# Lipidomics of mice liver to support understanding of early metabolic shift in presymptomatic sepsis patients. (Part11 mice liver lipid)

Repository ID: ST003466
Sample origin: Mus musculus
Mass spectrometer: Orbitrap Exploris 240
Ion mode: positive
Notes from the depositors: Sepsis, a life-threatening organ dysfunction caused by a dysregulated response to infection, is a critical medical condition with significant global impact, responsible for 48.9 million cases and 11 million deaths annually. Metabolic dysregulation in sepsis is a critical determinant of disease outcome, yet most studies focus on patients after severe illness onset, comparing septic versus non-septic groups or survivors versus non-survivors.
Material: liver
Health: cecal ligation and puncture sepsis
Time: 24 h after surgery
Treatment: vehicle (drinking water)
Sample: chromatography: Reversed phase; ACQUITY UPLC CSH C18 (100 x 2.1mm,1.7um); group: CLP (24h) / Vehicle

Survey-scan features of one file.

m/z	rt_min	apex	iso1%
1128.315	15.42	3.7e5	-
1366.403	15.42	2.4e5	124
866.723	15.43	2.1e6	62
887.652	15.43	8.9e5	-
970.786	15.43	6.9e5	59
828.707	15.43	2.1e5	63
790.692	15.44	1.3e6	51
1473.976	15.44	1.0e6	94
908.770	15.44	6.5e5	55
1451.995	15.44	5.0e5	96
811.623	15.44	4.4e5	56
832.739	15.44	3.9e5	65
1495.950	15.44	2.4e5	93
846.753	15.45	7.2e5	54
872.770	15.46	1.8e6	61
858.755	15.46	1.0e6	65
845.739	15.46	5.4e5	-
821.663	15.47	2.0e6	54
897.695	15.47	1.7e6	59
1484.449	15.47	1.7e6	143
837.637	15.47	1.4e6	59
913.668	15.47	1.3e6	63
934.786	15.47	7.2e5	74
949.804	15.47	6.9e5	-
890.723	15.47	3.0e5	59
1495.038	15.47	2.2e5	71
895.679	15.47	1.8e5	69
623.002	15.48	2.0e5	90
1232.420	15.52	4.2e5	66
959.783	15.52	2.0e5	-
1230.419	15.53	2.7e5	110
1050.849	15.53	2.3e5	66
926.723	15.53	1.9e5	-
973.726	15.54	1.3e6	65
989.699	15.54	1.1e6	75
1024.832	15.54	7.7e5	71
994.786	15.54	6.4e5	81
996.799	15.54	6.1e5	58
1010.817	15.54	4.9e5	63
999.740	15.54	3.7e5	64
